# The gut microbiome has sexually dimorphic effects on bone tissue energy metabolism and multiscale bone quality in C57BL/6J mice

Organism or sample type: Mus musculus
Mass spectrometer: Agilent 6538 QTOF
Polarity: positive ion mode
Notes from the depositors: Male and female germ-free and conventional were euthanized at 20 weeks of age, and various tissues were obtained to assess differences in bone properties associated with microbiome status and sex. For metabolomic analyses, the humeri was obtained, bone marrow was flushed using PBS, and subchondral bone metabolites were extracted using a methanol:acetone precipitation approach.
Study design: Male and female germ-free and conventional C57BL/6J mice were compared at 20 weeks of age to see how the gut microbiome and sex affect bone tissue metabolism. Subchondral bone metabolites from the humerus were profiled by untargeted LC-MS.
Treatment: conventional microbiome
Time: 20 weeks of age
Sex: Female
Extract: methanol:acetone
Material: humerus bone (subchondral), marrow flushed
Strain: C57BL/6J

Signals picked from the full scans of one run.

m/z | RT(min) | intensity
158.959 | 0.19 | 2.9e4
150.123 | 0.19 | 2.5e4
566.880 | 0.19 | 9.4e3
134.093 | 0.19 | 8.2e3
121.086 | 0.19 | 7.3e3
226.948 | 0.21 | 5.3e4
125.087 | 0.21 | 1.2e4
498.891 | 0.21 | 1.0e4
103.127 | 0.24 | 1.2e4
148.110 | 0.24 | 1.1e4
226.152 | 0.24 | 8.6e3
103.952 | 0.26 | 1.1e5
294.932 | 0.26 | 2.3e4
162.992 | 0.26 | 9.2e3
102.127 | 0.35 | 1.5e5
212.140 | 0.37 | 1.1e4
132.984 | 0.39 | 8.6e3
634.865 | 0.39 | 8.1e3
362.924 | 0.42 | 1.1e4
108.077 | 0.44 | 1.3e4
162.996 | 0.46 | 8.8e3
217.097 | 0.49 | 9.0e3
184.977 | 0.49 | 8.2e3
138.101 | 0.51 | 1.3e4
261.128 | 0.51 | 1.1e4
135.001 | 0.51 | 8.8e3
162.123 | 0.58 | 1.0e4
162.992 | 0.64 | 8.0e3
419.179 | 0.87 | 3.8e4
433.251 | 0.87 | 2.3e4
553.251 | 0.87 | 1.7e4
343.216 | 0.87 | 1.4e4
659.281 | 0.87 | 1.3e4
521.299 | 0.89 | 1.1e5
604.438 | 0.98 | 1.1e6
560.407 | 0.98 | 1.1e6
460.262 | 0.98 | 8.3e5
516.380 | 0.98 | 5.4e5
472.353 | 0.98 | 2.7e5
625.385 | 1.01 | 5.0e6
581.354 | 1.01 | 3.5e6
537.333 | 1.01 | 2.7e6
493.306 | 1.01 | 1.6e6
620.428 | 1.01 | 1.2e6
648.459 | 1.01 | 9.5e5
851.391 | 1.01 | 8.8e5
576.401 | 1.01 | 7.8e5
415.208 | 1.01 | 6.6e5
449.279 | 1.01 | 4.9e5
532.379 | 1.01 | 3.6e5
641.358 | 1.01 | 2.8e5
130.155 | 1.01 | 2.0e5
119.082 | 1.01 | 1.7e5
405.255 | 1.01 | 1.4e5
488.352 | 1.01 | 1.2e5
553.308 | 1.01 | 8.0e4
281.133 | 1.01 | 3.5e4
669.410 | 1.03 | 3.2e6
245.133 | 1.03 | 2.3e6
437.183 | 1.03 | 1.6e6
124.086 | 1.03 | 1.5e5
453.164 | 1.03 | 7.5e4
100.109 | 1.03 | 6.7e4
103.074 | 1.03 | 4.2e4
664.453 | 1.05 | 1.1e6
289.155 | 1.05 | 8.8e5
685.386 | 1.05 | 3.4e5
488.290 | 1.05 | 1.0e5
136.110 | 1.05 | 9.0e4
122.095 | 1.08 | 2.7e5
713.437 | 1.12 | 1.6e6
708.476 | 1.12 | 7.5e5
729.410 | 1.12 | 3.6e5
102.127 | 1.12 | 2.1e5
312.230 | 1.12 | 9.4e4
764.539 | 1.12 | 3.2e4
231.117 | 1.14 | 4.5e4
560.407 | 1.19 | 7.1e5
628.336 | 1.19 | 2.5e5
688.513 | 1.19 | 2.5e4
156.135 | 1.21 | 6.8e4
583.369 | 1.21 | 3.4e4
262.196 | 1.21 | 1.9e4
192.155 | 1.23 | 9.7e5
752.509 | 1.23 | 4.5e5
174.143 | 1.23 | 4.4e5
773.440 | 1.23 | 1.7e5
243.117 | 1.23 | 3.4e4
775.444 | 1.23 | 3.0e4
599.335 | 1.23 | 1.9e4
604.438 | 1.26 | 1.4e6
780.536 | 1.26 | 7.2e5
578.406 | 1.26 | 3.2e4
175.150 | 1.30 | 4.8e4
116.102 | 1.30 | 4.0e4
500.290 | 1.30 | 3.2e4
732.542 | 1.30 | 2.8e4
648.459 | 1.33 | 2.3e6
356.256 | 1.33 | 7.3e4
643.359 | 1.33 | 3.0e4
444.272 | 1.33 | 2.7e4
400.250 | 1.33 | 2.4e4
600.460 | 1.35 | 2.9e4
824.562 | 1.37 | 3.3e5
138.097 | 1.37 | 3.8e4
692.488 | 1.39 | 1.4e6
214.136 | 1.39 | 5.6e5
817.457 | 1.39 | 1.1e5
321.123 | 1.39 | 2.8e4
275.107 | 1.39 | 2.4e4
669.410 | 1.42 | 1.1e6
664.453 | 1.42 | 8.1e5
685.386 | 1.42 | 3.2e5
644.488 | 1.42 | 2.1e4
303.135 | 1.42 | 1.6e4
333.182 | 1.44 | 5.9e4
134.113 | 1.44 | 3.9e4
275.141 | 1.44 | 2.6e4
488.298 | 1.44 | 1.7e4
319.132 | 1.46 | 3.6e4
289.036 | 1.48 | 2.2e4
421.196 | 1.48 | 1.8e4
736.510 | 1.51 | 7.4e5
708.476 | 1.51 | 7.2e5
319.169 | 1.51 | 2.7e4
713.437 | 1.53 | 1.2e6
729.410 | 1.53 | 3.2e5
174.010 | 1.53 | 1.7e4
688.513 | 1.55 | 1.6e4
781.421 | 1.55 | 1.4e4
660.478 | 1.57 | 1.7e4
195.117 | 1.57 | 1.2e4
386.230 | 1.57 | 1.1e4
217.103 | 1.60 | 7.2e5
861.487 | 1.60 | 5.2e4
465.222 | 1.62 | 1.9e4
363.189 | 1.62 | 1.2e4
173.076 | 1.64 | 3.4e4
214.202 | 1.64 | 1.3e4
391.188 | 1.64 | 1.3e4
773.440 | 1.67 | 2.0e5
825.451 | 1.67 | 1.6e4
757.458 | 1.69 | 1.0e6
752.509 | 1.69 | 5.0e5
893.432 | 1.69 | 9.5e3
704.511 | 1.71 | 1.5e4
710.468 | 1.71 | 1.2e4
732.542 | 1.71 | 1.2e4
170.114 | 1.73 | 1.1e4
435.215 | 1.78 | 1.3e4
217.097 | 1.80 | 8.4e5
112.072 | 1.80 | 1.3e4
430.259 | 1.80 | 9.3e3
509.252 | 1.82 | 1.6e4
796.533 | 1.85 | 2.7e5
884.587 | 1.85 | 3.3e4
905.510 | 1.85 | 1.7e4
869.477 | 1.85 | 1.3e4
937.459 | 1.85 | 7.2e3
801.487 | 1.87 | 7.9e5
581.354 | 1.87 | 1.0e4
114.088 | 1.87 | 7.7e3
825.571 | 1.89 | 7.4e4
363.155 | 1.89 | 3.3e4
748.536 | 1.89 | 1.3e4
753.492 | 1.92 | 3.7e4
239.142 | 1.94 | 6.1e4
123.054 | 1.94 | 3.4e4
203.011 | 1.94 | 1.5e4
429.163 | 1.94 | 1.2e4
337.123 | 1.94 | 7.3e3
103.092 | 1.94 | 7.2e3
284.203 | 1.96 | 6.2e4
912.615 | 1.96 | 2.8e4
197.001 | 1.96 | 2.4e4
333.182 | 1.96 | 8.7e3
135.001 | 1.98 | 1.4e4
479.241 | 1.98 | 1.1e4
407.182 | 2.01 | 4.4e4
550.620 | 2.01 | 2.1e4
218.982 | 2.01 | 1.7e4
553.275 | 2.01 | 1.6e4
859.529 | 2.01 | 8.8e3
868.586 | 2.03 | 1.1e5
840.558 | 2.03 | 9.1e4
845.516 | 2.05 | 6.4e5
434.250 | 2.05 | 8.1e4
451.212 | 2.05 | 2.9e4
913.501 | 2.05 | 1.2e4
566.880 | 2.05 | 1.1e4
261.128 | 2.07 | 2.5e6
430.908 | 2.07 | 1.6e4
928.606 | 2.07 | 1.1e4
473.193 | 2.07 | 1.0e4
956.640 | 2.07 | 1.0e4
797.515 | 2.10 | 4.0e4
362.924 | 2.10 | 1.4e4
216.918 | 2.10 | 1.3e4
498.891 | 2.10 | 1.0e4
294.932 | 2.12 | 8.5e3
328.230 | 2.14 | 2.9e4
152.102 | 2.14 | 1.4e4
160.132 | 2.14 | 1.0e4
452.210 | 2.14 | 7.3e3
368.417 | 2.17 | 3.8e4
307.156 | 2.17 | 2.7e4
283.172 | 2.17 | 1.6e4
123.154 | 2.17 | 9.7e3
304.292 | 2.17 | 8.6e3
583.873 | 2.17 | 7.7e3
597.302 | 2.19 | 1.3e4
369.425 | 2.19 | 1.2e4
885.582 | 2.21 | 2.4e4
305.294 | 2.21 | 1.1e4
332.325 | 2.21 | 7.8e3
889.538 | 2.23 | 3.7e5
456.264 | 2.23 | 2.7e5
258.275 | 2.23 | 1.5e4
358.222 | 2.23 | 1.3e4
453.786 | 2.23 | 1.2e4
116.106 | 2.26 | 2.7e4
324.241 | 2.26 | 1.2e4
305.154 | 2.28 | 1.3e6
138.097 | 2.28 | 8.3e4
841.536 | 2.28 | 3.4e4
432.267 | 2.28 | 3.3e4
529.294 | 2.28 | 1.2e4
102.088 | 2.30 | 1.3e5
214.248 | 2.30 | 8.9e3
517.218 | 2.30 | 7.6e3
137.106 | 2.32 | 2.9e4
217.103 | 2.32 | 1.3e4
498.316 | 2.32 | 8.6e3
230.245 | 2.35 | 2.5e4
507.292 | 2.35 | 1.0e4
372.252 | 2.37 | 3.2e4
485.282 | 2.37 | 1.3e4
327.197 | 2.37 | 1.2e4
214.197 | 2.37 | 9.7e3
103.092 | 2.37 | 9.3e3
349.176 | 2.39 | 7.9e5
350.184 | 2.39 | 1.1e5
495.231 | 2.39 | 2.4e4
475.799 | 2.39 | 2.4e4
344.222 | 2.39 | 9.0e3
889.797 | 2.39 | 7.5e3
478.275 | 2.41 | 3.5e5
933.562 | 2.41 | 1.4e5
130.155 | 2.41 | 6.7e4
929.595 | 2.41 | 1.5e4
351.180 | 2.44 | 2.0e4
315.156 | 2.44 | 1.3e4
454.276 | 2.46 | 6.4e4
885.565 | 2.46 | 2.0e4
212.140 | 2.46 | 1.3e4
617.850 | 2.46 | 1.3e4
685.833 | 2.46 | 1.1e4
551.305 | 2.46 | 1.0e4
770.812 | 2.46 | 9.6e3
107.965 | 2.48 | 1.0e5
260.925 | 2.48 | 1.5e4
481.879 | 2.48 | 1.3e4
634.839 | 2.48 | 1.2e4
413.891 | 2.48 | 1.1e4
396.904 | 2.48 | 1.0e4
702.831 | 2.48 | 1.0e4
923.781 | 2.48 | 8.8e3
566.855 | 2.48 | 8.8e3
328.917 | 2.48 | 8.5e3
855.792 | 2.48 | 8.3e3
906.788 | 2.48 | 7.9e3
192.941 | 2.48 | 7.9e3
243.936 | 2.51 | 6.6e4
549.861 | 2.51 | 1.3e4
838.804 | 2.51 | 1.0e4
434.250 | 2.51 | 9.8e3
123.088 | 2.53 | 6.5e5
175.952 | 2.53 | 1.3e4
226.152 | 2.53 | 1.1e4
464.885 | 2.55 | 1.5e4
507.300 | 2.55 | 1.5e4
600.860 | 2.55 | 1.1e4
753.826 | 2.55 | 9.9e3
685.842 | 2.55 | 9.7e3
532.877 | 2.57 | 1.2e4
379.913 | 2.57 | 1.0e4
821.808 | 2.57 | 8.4e3
104.204 | 2.57 | 7.8e3
416.278 | 2.60 | 9.7e3
668.844 | 2.60 | 9.4e3
872.803 | 2.60 | 7.7e3
104.104 | 2.62 | 1.7e6
500.290 | 2.62 | 3.1e5
226.948 | 2.62 | 9.2e4
977.594 | 2.62 | 4.0e4
497.812 | 2.62 | 3.6e4
116.102 | 2.62 | 3.4e4
158.959 | 2.62 | 2.8e4
539.262 | 2.62 | 1.5e4
447.894 | 2.62 | 1.4e4
583.873 | 2.62 | 1.1e4
804.819 | 2.62 | 8.9e3
651.855 | 2.62 | 8.3e3
430.908 | 2.64 | 1.1e4
515.882 | 2.64 | 1.1e4
362.924 | 2.64 | 1.0e4
172.130 | 2.64 | 9.1e3
719.843 | 2.64 | 7.8e3
787.831 | 2.64 | 7.4e3
473.813 | 2.66 | 1.0e4
393.206 | 2.69 | 6.9e5
476.292 | 2.69 | 9.7e4
573.315 | 2.69 | 1.1e4
890.545 | 2.69 | 7.7e3
396.904 | 2.69 | 7.7e3
388.249 | 2.71 | 1.7e4
316.980 | 2.73 | 8.5e3
409.178 | 2.76 | 1.6e4
385.171 | 2.76 | 1.3e4
371.219 | 2.76 | 9.8e3
181.007 | 2.78 | 4.7e4
371.159 | 2.78 | 3.5e4
529.310 | 2.78 | 1.5e4
439.141 | 2.78 | 1.0e4
114.088 | 2.78 | 8.6e3
131.062 | 2.78 | 7.8e3
202.987 | 2.80 | 2.1e4
522.300 | 2.82 | 1.5e5
137.041 | 2.82 | 5.8e4
519.823 | 2.82 | 4.1e4
583.285 | 2.82 | 1.6e4
140.103 | 2.82 | 1.5e4
530.287 | 2.85 | 2.5e4
1021.617 | 2.85 | 1.8e4
159.025 | 2.85 | 1.5e4
217.103 | 2.85 | 8.3e3
628.336 | 2.85 | 8.3e3
380.008 | 2.87 | 1.5e4
377.146 | 2.87 | 1.2e4
595.332 | 2.87 | 9.0e3
397.001 | 2.87 | 8.6e3
934.572 | 2.87 | 7.6e3
227.048 | 2.89 | 1.5e5
498.806 | 2.89 | 4.4e4
495.827 | 2.89 | 2.1e4
506.290 | 2.89 | 1.4e4
973.620 | 2.89 | 1.0e4
437.227 | 2.91 | 5.9e5
138.101 | 2.91 | 1.2e5
432.274 | 2.91 | 3.9e4
312.021 | 2.91 | 1.8e4
194.161 | 2.91 | 8.4e3
453.201 | 2.94 | 8.1e4
291.139 | 2.94 | 5.9e4
358.176 | 2.94 | 9.5e3
217.097 | 2.94 | 9.0e3
460.307 | 2.94 | 8.5e3
124.082 | 2.96 | 9.7e5
205.063 | 2.96 | 4.6e5
517.835 | 2.96 | 1.8e4
152.115 | 2.96 | 1.6e4
166.128 | 2.96 | 1.4e4
521.323 | 2.96 | 1.2e4
116.106 | 3.01 | 3.4e4
228.050 | 3.01 | 1.2e4
174.203 | 3.01 | 1.2e4
541.841 | 3.03 | 1.8e4
192.237 | 3.03 | 1.6e4
551.322 | 3.03 | 1.4e4
244.072 | 3.03 | 9.3e3
544.313 | 3.05 | 8.9e4
552.302 | 3.05 | 2.4e4
627.308 | 3.05 | 1.1e4
476.299 | 3.07 | 2.4e4
357.143 | 3.07 | 1.9e4
553.234 | 3.07 | 1.5e4
439.141 | 3.07 | 1.1e4
520.315 | 3.12 | 8.6e4
528.302 | 3.12 | 2.3e4
343.126 | 3.12 | 9.8e3
481.253 | 3.14 | 4.5e5
497.230 | 3.14 | 8.4e4
549.241 | 3.14 | 8.6e3
504.328 | 3.14 | 7.9e3
573.332 | 3.21 | 1.3e4
530.791 | 3.23 | 1.1e4
541.833 | 3.23 | 7.2e3
567.327 | 3.25 | 1.0e4
139.104 | 3.25 | 9.0e3
574.315 | 3.28 | 2.1e4
453.157 | 3.30 | 1.1e4
103.952 | 3.32 | 1.4e5
671.337 | 3.32 | 7.6e3
542.327 | 3.35 | 8.4e4
550.318 | 3.35 | 3.0e4
363.023 | 3.35 | 2.5e4
295.033 | 3.35 | 2.3e4
539.852 | 3.35 | 1.1e4
593.272 | 3.35 | 1.1e4
525.285 | 3.37 | 3.1e5
